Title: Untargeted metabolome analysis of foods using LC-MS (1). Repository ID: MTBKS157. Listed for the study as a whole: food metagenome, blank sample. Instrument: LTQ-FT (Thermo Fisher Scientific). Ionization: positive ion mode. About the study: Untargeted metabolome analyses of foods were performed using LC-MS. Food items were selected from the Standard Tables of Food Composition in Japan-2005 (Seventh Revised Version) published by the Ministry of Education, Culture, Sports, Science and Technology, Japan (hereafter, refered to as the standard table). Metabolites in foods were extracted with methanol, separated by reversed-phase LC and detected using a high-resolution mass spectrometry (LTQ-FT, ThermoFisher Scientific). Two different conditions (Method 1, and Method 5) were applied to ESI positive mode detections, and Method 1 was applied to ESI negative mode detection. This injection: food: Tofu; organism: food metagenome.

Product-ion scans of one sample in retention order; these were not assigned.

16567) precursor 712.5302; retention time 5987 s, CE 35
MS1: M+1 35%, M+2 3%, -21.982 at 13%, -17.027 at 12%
Product m/z	Int.
694.4893	6
681.0412	5
677.4565	11
676.1957	7
662.6000	5
659.6608	4
658.9078	4
649.3544	3
645.5942	22
644.7889	37
641.5457	5
627.5604	28
595.5582	3
577.5003	26
563.5722	12
559.4081	9
545.3738	100
527.5773	16
521.5099	4
517.3296	6
515.5084	5
505.4875	36
487.4781	4
471.3656	5
463.2125	16
453.4661	4
446.7349	4
445.2281	6
435.4994	4
431.2978	4
423.2363	25
353.0017	4
351.2139	12
269.1674	9
229.2086	5
227.0564	7

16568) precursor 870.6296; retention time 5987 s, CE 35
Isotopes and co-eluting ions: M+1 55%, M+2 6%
Product m/z	Int.
852.7344	74
834.1506	73
827.5557	92
822.5086	31
821.4739	100
816.3291	30
810.3186	45
796.9268	16
784.2976	16
767.5616	16
761.1324	25
737.3249	26
721.7700	32
699.9555	22
698.5152	47
683.8710	24
682.7583	26
654.7077	13
631.3517	19
614.7451	19
585.6765	24
579.2451	24
577.3062	39
575.0003	49
561.5358	88
559.4146	27
545.7194	14
543.4684	29
537.3229	14
527.2964	17
525.2499	19
515.2405	33
488.4671	15
477.3729	28
369.7116	31
348.2300	29

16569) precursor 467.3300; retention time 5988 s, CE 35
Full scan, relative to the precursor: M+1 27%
Product m/z	Int.
450.3353	4
449.2971	84
439.4574	28
432.4026	12
423.4808	27
422.4015	8
421.3327	100
404.3702	30
380.3027	5
369.4564	3
205.0661	38
188.0355	26
145.8939	4

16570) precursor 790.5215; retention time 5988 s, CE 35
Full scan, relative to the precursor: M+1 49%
Product m/z	Int.
773.1171	4
772.4005	100
754.3367	79
736.4393	9
672.4383	20
654.5491	35
632.3980	31
631.4510	7
614.5791	13
613.7273	10
531.6007	4
491.4382	3

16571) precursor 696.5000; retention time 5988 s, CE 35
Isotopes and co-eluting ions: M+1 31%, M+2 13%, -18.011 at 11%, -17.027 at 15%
Product m/z	Int.
679.3154	7
677.7409	16
665.4800	100
664.5236	99
661.6014	23
660.8898	17
658.9009	9
652.7653	6
649.9306	5
646.2362	15
644.1947	6
643.2706	63
635.3730	5
625.6599	18
611.4749	14
608.0759	14
607.2717	15
599.8523	4
594.1000	11
568.4094	5
561.4341	17
550.8848	4
546.7277	4
543.5814	10
538.7365	14
537.2872	5
519.5959	11
496.2821	13
476.2844	7
457.5453	7
439.4472	7
430.4918	5
415.3165	6
402.3572	8
318.0179	7
257.1494	5

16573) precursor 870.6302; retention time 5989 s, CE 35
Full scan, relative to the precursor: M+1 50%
Product m/z	Int.
853.6932	53
852.8311	36
852.0656	89
835.2562	27
834.4918	35
824.5373	39
820.5403	26
812.7117	19
811.4840	22
801.8746	32
785.4722	42
769.3585	29
752.6052	24
742.4103	33
733.1018	30
699.6718	99
687.4572	44
685.3224	32
684.0143	26
656.7924	26
626.8708	45
613.7250	21
594.7009	53
585.4783	35
576.1478	17
572.5188	22
571.1829	29
563.3052	100
561.5220	50
560.5920	27
549.1307	22
543.3895	20
541.4523	25
485.5175	30
471.4983	21
292.1911	26

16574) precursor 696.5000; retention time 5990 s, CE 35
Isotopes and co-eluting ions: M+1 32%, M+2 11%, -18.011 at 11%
Product m/z	Int.
678.8626	7
678.1926	11
677.3646	4
668.7764	3
665.3832	72
664.3259	100
661.3409	63
651.4226	6
643.4857	89
629.4647	5
625.4543	9
616.8363	6
609.2795	14
581.2659	5
561.3697	3
543.4184	5
537.3443	11
529.3148	4
519.5976	4
352.2369	4

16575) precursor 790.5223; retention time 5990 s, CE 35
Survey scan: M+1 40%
Product m/z	Int.
772.3587	100
754.3236	64
736.3630	9
672.2016	18
654.5937	25
632.2150	34
614.6561	16
614.0397	15
531.4290	4
491.3354	7

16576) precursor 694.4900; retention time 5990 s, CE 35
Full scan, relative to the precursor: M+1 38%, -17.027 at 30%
Product m/z	Int.
663.4100	100
627.8878	3
609.4739	7
607.3455	4

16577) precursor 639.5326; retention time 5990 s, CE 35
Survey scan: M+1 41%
Product m/z	Int.
621.3445	30
611.1009	5
498.3759	3
457.9372	5
456.9608	100
407.0312	10
389.3661	17
387.3078	8
371.3071	5

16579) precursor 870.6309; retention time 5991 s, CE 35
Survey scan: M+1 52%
Product m/z	Int.
853.5460	100
852.4506	27
851.7498	22
843.9915	9
799.6859	30
797.6136	47
784.4557	21
773.6044	10
738.5845	14
734.2829	8
721.3222	15
698.4849	51
697.5462	10
693.4360	87
689.2952	26
683.3617	24
676.8098	11
647.5311	26
644.5530	52
617.1767	12
575.6011	10
560.2765	32
559.5032	32
543.4019	11
541.2254	34
537.6198	15
436.2432	11

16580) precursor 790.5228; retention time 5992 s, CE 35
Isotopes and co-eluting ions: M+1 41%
Product m/z	Int.
773.1727	4
772.3898	100
754.4932	41
753.8205	12
736.4966	6
672.4507	17
654.4453	20
632.2609	37
631.4515	14
614.4567	21
613.4455	6
531.6127	4
491.3541	3

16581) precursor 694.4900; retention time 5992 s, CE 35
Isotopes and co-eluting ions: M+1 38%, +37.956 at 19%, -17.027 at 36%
Product m/z	Int.
663.3649	100
627.2794	4
609.6215	3

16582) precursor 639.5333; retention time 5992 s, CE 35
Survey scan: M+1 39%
Product m/z	Int.
621.4800	9
457.0911	31
439.3879	100
389.3753	8

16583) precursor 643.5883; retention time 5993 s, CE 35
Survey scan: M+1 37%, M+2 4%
Product m/z	Int.
626.5972	7
625.4899	100
614.9822	4
612.5002	3
607.5770	25
589.5777	6
588.1476	7
569.1751	4
567.5334	5
551.5629	6
543.4166	9
533.5684	6
529.5513	17
525.4250	15
513.5094	6
511.4504	4
508.3327	4
506.2144	4
503.5932	9
442.4932	4
426.2005	3
395.4348	4
391.1060	8
382.0445	3
366.9291	4
353.1221	5
351.3712	6
307.2160	5
293.2089	6
275.2489	17
209.0389	9

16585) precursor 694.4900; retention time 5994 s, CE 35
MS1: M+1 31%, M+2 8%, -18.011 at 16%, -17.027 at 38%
Product m/z	Int.
663.3981	100
627.4969	7
607.3219	7

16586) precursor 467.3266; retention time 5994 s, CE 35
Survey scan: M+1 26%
Product m/z	Int.
451.3554	100
450.4003	93
449.3457	13
440.3639	35
439.2135	3
433.4038	12
432.3547	3
422.3876	96
421.4189	19
419.1451	5
411.4539	4
405.3700	29
393.4329	41
392.3517	18
370.4473	4
364.3853	3
206.0454	14
205.0282	24
189.0549	12
188.0468	21

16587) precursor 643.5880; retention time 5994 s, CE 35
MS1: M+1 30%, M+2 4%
Product m/z	Int.
626.4589	5
625.5139	100
624.4848	9
611.7490	3
610.2411	7
607.5865	28
605.3931	7
602.2147	6
599.5392	7
594.0389	3
576.3380	5
543.7078	6
529.5605	6
527.6949	10
522.0115	6
508.0587	5
503.7029	3
471.4587	4
439.7556	7
438.9641	7
437.5161	4
399.0422	4
391.1829	4
353.1480	4
349.2149	6
338.4127	4
335.4028	5
283.2151	8
275.0071	6
240.2655	3
226.8306	10

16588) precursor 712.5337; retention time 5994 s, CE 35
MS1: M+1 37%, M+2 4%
Product m/z	Int.
695.4850	8
694.8517	9
646.5210	10
645.4695	11
628.7186	8
627.4855	11
578.5881	6
564.0348	8
562.9905	8
546.4909	44
545.4535	100
531.4935	5
530.5443	6
528.5790	12
527.4514	20
523.3492	5
522.3434	4
521.5596	7
506.4448	9
505.4367	10
504.7607	4
490.4135	4
487.3736	5
475.5728	6
464.3098	17
463.2986	23
453.3170	4
447.3980	5
445.4882	7
442.8611	7
424.3905	8
423.3238	12
367.3141	5
351.3632	12
277.0886	5
229.0283	4

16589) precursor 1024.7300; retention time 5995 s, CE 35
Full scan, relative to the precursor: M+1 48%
Product m/z	Int.
1008.0266	40
1007.1646	100
1004.1357	16
980.1599	17
979.2837	80
964.5383	83
925.9109	11
915.4598	39
901.5526	31
894.8539	11
880.3480	22
841.9291	43
820.3502	58
774.8981	77
758.7053	18
729.7063	30
714.7997	32
699.6627	45
698.3754	92
681.7963	45
647.5256	23
637.2466	28
614.0732	38
613.3801	24
416.9482	11
329.2422	34

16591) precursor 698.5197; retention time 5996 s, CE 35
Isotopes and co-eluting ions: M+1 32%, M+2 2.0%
Product m/z	Int.
683.5246	39
682.6679	100
681.7085	20
663.9477	7
633.4443	10
629.4438	13
627.0660	8
625.9063	11
603.4882	9
601.5417	26
599.5447	7
598.4028	7
589.5865	8
587.4268	17
585.4424	14
572.6583	7
571.5023	15
565.6445	8
561.6024	7
557.7020	8
547.4648	16
545.8016	9
529.6578	11
527.5082	14
511.4160	10
474.4849	26
456.5290	11
437.2007	7
423.5036	7
406.1111	9
405.3818	11
391.3285	10
389.2549	7
349.3824	8
335.3697	15
333.3728	14

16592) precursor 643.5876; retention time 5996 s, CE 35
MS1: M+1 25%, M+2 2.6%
Product m/z	Int.
625.4869	100
616.6628	19
607.3737	24
599.5361	6
543.4810	5
533.5815	10
530.4857	4
519.3084	13
505.5517	7
495.5428	4
474.3938	9
471.5076	6
460.0680	6
445.0353	9
439.5291	12
431.1526	12
415.1561	7
399.3726	30
389.3547	11
350.3716	17
331.2369	6
313.2245	18
292.2978	4

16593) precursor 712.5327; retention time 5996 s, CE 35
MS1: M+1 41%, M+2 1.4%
Product m/z	Int.
697.7375	11
695.5263	17
663.4073	7
660.3961	5
646.5245	10
645.4786	18
628.6855	6
627.4482	16
578.5400	12
564.4992	5
563.4675	16
562.7753	6
546.4804	38
545.3998	100
529.4870	3
528.5219	12
527.4758	30
522.1672	3
517.3167	3
516.4307	3
509.3621	7
505.4194	16
502.4370	3
464.3568	23
463.3327	30
453.5503	8
445.3810	8
435.4885	4
423.3727	7
370.2395	4
369.3013	6
353.2227	5
352.2844	6
277.2343	4
269.2290	6
227.1299	3

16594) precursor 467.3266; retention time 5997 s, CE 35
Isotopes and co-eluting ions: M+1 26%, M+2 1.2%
Product m/z	Int.
451.3634	100
450.4262	75
449.4087	26
440.4823	35
439.3498	5
433.4644	8
432.2868	7
427.0156	3
424.4612	23
423.3247	15
422.4353	84
419.3137	4
411.6974	3
405.4727	24
404.3255	6
392.4045	24
384.3805	5
370.2293	7
365.4111	6
364.3287	4
220.0637	3
206.0735	14
205.0464	27
189.0849	7
188.0417	18

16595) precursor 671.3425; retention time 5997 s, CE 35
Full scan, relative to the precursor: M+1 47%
Product m/z	Int.
653.4471	11
652.7946	8
635.3059	7
271.1018	100

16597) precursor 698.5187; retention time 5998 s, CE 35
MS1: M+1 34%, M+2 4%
Product m/z	Int.
683.3849	100
682.6859	53
670.6119	20
664.9657	23
647.6201	18
645.4104	13
639.4788	11
619.8522	15
602.6206	17
601.6059	25
587.6324	42
586.3271	14
585.5291	16
576.4360	18
572.7872	29
556.3511	14
551.1979	22
547.5075	32
545.4039	25
527.3344	78
511.2816	17
510.5897	20
489.4476	24
471.3851	29
465.2654	22
456.4993	23
453.3220	16
436.6904	24
435.7010	25
390.7696	19
387.3101	19
367.3858	12
349.4198	20
343.3724	26
322.7012	12
262.2522	31

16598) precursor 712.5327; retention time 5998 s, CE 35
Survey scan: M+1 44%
Product m/z	Int.
695.7104	5
695.0317	11
677.9262	9
671.5025	3
663.9588	12
660.5659	4
646.6195	14
645.4723	22
642.7527	3
628.4661	28
627.3906	14
578.5513	6
564.3434	9
563.5157	20
547.2455	7
546.4685	86
545.4263	100
532.2324	4
529.5180	4
528.4669	15
527.3750	25
471.3946	5
464.4728	18
463.2415	35
445.3817	7
435.5059	5
431.3904	10
424.2197	3
423.1897	13
367.4181	3
352.3737	8
351.2183	17
329.3967	4
295.2904	4
279.1705	6
269.2020	6

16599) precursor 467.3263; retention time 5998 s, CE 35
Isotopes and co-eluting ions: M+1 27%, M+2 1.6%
Product m/z	Int.
451.3158	89
450.3308	73
449.6502	16
440.4826	40
439.4764	5
433.2704	11
432.2882	5
424.4373	18
423.4210	13
422.4419	100
421.6729	31
405.2729	23
404.1101	4
393.4858	25
392.3466	16
384.4171	5
381.6681	4
355.8903	4
206.0451	24
205.0487	23
188.9446	3
188.0700	12

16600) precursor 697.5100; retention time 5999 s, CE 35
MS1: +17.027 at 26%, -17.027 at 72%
Product m/z	Int.
681.2620	12
679.5397	98
674.1284	15
666.3789	45
665.6416	17
662.5323	75
661.9035	24
661.1243	20
656.4646	10
654.4701	12
653.6180	12
652.0928	7
651.2969	11
644.4385	100
643.3221	34
625.5253	9
623.2669	10
616.1849	8
583.5201	8
571.2519	15
561.5950	11
554.4664	10
538.4451	10
533.6938	20
525.5289	10
520.2234	9
509.5446	7
472.7321	9
465.1315	11
447.2860	8
416.1509	7
403.6946	13
329.1461	12
326.2878	24
266.1580	8
228.0662	15

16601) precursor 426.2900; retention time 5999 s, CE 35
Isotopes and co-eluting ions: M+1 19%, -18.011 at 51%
Product m/z	Int.
409.2942	45
408.2230	100
407.2368	9
406.0632	14
402.1111	6
394.9326	6
390.9536	18
390.1983	24
384.8438	8
381.2063	16
377.3934	29
372.3560	5
370.7388	6
370.0386	11
366.0603	5
361.0843	5
356.9316	7
341.2061	6
325.0846	6
315.3489	15
314.2935	18
302.2270	10
297.1899	11
295.0608	11
289.2017	6
281.1201	9
276.1644	5
266.9908	13
259.0316	6
256.0928	6
206.1614	7
189.0869	14
148.9711	12
143.1003	4
133.0038	11

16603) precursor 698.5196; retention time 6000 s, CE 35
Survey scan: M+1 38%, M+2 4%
Product m/z	Int.
683.5429	33
682.2636	100
647.2537	18
641.7819	19
633.4507	11
629.4547	18
619.4709	10
610.8292	19
603.3641	21
602.6936	16
601.5731	72
600.5140	18
589.2486	11
588.4029	22
586.5547	28
572.4728	42
547.4706	17
531.3907	23
528.5204	12
512.8413	23
511.4674	17
510.5366	19
507.3795	17
498.2544	12
474.4178	24
425.4354	12
407.4956	11
405.3808	30
395.1088	12
391.0655	16
389.2969	13
373.3381	17
356.4117	11
349.1847	16
335.3531	30
333.2461	22

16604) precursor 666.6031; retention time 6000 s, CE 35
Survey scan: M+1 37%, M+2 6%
Product m/z	Int.
648.6244	38
630.2894	100
619.9846	46
608.3600	41
572.8306	42
543.4897	14
494.4955	46
467.3091	26
415.7741	28
408.7057	10
356.9485	33
315.0881	34

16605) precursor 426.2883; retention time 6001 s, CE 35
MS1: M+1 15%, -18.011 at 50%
Product m/z	Int.
409.2466	20
408.2346	100
407.2407	19
395.3615	4
390.3353	11
385.3353	15
377.0636	6
376.1893	12
366.3987	4
365.1554	13
362.6872	10
332.3094	16
320.3680	5
308.1046	5
306.2631	4
283.3462	6
281.3144	20
277.2911	4
270.0929	15
263.2735	11
225.2440	5
224.1529	7
216.9843	3
174.1804	4
170.8794	5
168.9463	3
151.1892	8

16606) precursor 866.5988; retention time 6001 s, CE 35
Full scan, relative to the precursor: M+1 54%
Product m/z	Int.
849.3000	100
848.1605	55
844.5125	15
831.9465	9
825.5710	30
805.2078	10
804.3919	27
781.5804	22
777.4179	19
745.5918	39
723.4189	9
713.3835	30
699.7612	10
695.7870	26
683.5735	14
665.4135	27
647.0606	12
641.7095	12
638.1567	9
631.7512	9
626.2828	31
625.2697	30
616.8274	15
567.1933	12
561.5536	8
557.2830	21
550.5583	19
523.1147	12
521.2084	19
431.3079	25
418.3421	11
377.4588	11
340.0384	10
332.3304	13
326.9442	14
303.2547	56

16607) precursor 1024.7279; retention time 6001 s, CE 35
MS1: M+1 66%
Product m/z	Int.
980.2866	55
954.6733	36
851.5243	26
814.2843	34
777.5906	100
756.8625	72
718.0870	26
716.6617	22
712.6598	23
697.2175	30
695.6035	87
623.3052	68
566.2164	100

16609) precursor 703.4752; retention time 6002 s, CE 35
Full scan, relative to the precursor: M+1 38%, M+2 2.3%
Product m/z	Int.
686.5606	6
685.4365	33
684.6102	9
653.1984	4
641.2464	6
633.6741	5
619.5502	4
604.6408	25
603.5819	100
590.5964	16
589.5074	76
577.7766	8
567.2902	8
563.4193	9
558.4083	9
545.6203	7
520.7564	6
515.5022	3
503.5848	3
489.4319	14
456.3777	5
449.1851	3
426.0515	6
409.6567	4
409.0551	4
391.3868	81
378.7369	3
373.2220	4
368.8899	4
351.4039	6
335.2991	48
308.8970	4
288.9885	3

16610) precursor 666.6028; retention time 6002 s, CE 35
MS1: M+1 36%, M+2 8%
Product m/z	Int.
648.5580	13
647.8652	100
630.0147	10
625.6219	89
624.8585	77
623.4276	28
622.2383	15
617.3801	7
613.3436	25
612.3558	22
610.5813	52
608.4872	11
599.6000	63
591.1988	19
563.7447	29
554.2610	39
553.5452	43
550.6534	6
525.4753	59
509.0529	13
503.3248	64
501.6549	27
497.2737	16
496.3018	13
476.4641	21
463.4514	39
461.8651	25
460.0609	28
411.4333	11
295.3359	31
241.1727	18

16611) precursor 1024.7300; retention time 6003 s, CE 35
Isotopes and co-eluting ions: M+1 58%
Product m/z	Int.
961.6979	35
940.1427	56
911.0278	84
862.1104	48
742.3231	31
720.5674	29
717.5364	27
714.6568	9
713.6632	53
700.6838	27
699.4923	100
696.5229	32
695.7505	30
680.5826	45
638.8035	77
625.8640	54
595.3645	25
585.7794	14
577.3597	21
566.0410	21
443.1535	26
401.3044	28
334.0472	23
328.6946	24

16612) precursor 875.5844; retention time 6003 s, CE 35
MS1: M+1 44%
Product m/z	Int.
857.7529	76
856.9576	11
839.7258	3
836.9833	3
828.7166	4
775.5648	12
761.6634	5
704.4843	10
703.5461	100
687.7424	4
589.4758	4
563.4350	96
545.4814	61
335.3753	8
317.3201	4

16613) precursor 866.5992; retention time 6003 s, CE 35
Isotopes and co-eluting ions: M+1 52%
Product m/z	Int.
849.3268	60
848.2111	57
830.4713	37
817.7808	21
813.5291	100
807.2706	70
805.3010	19
799.7296	31
798.6539	46
796.0051	14
795.0622	23
782.8533	47
777.2352	13
768.7141	10
744.5224	37
731.3633	12
712.3526	26
639.6026	24
629.3998	11
623.6924	14
617.3622	25
611.3629	16
588.1470	9
576.6179	11
575.3076	22
570.1993	16
557.6523	11
541.4480	10
453.2451	21
449.1766	10
426.9981	10
410.4243	12
409.2623	10
393.1151	12
360.8989	22
323.2260	18
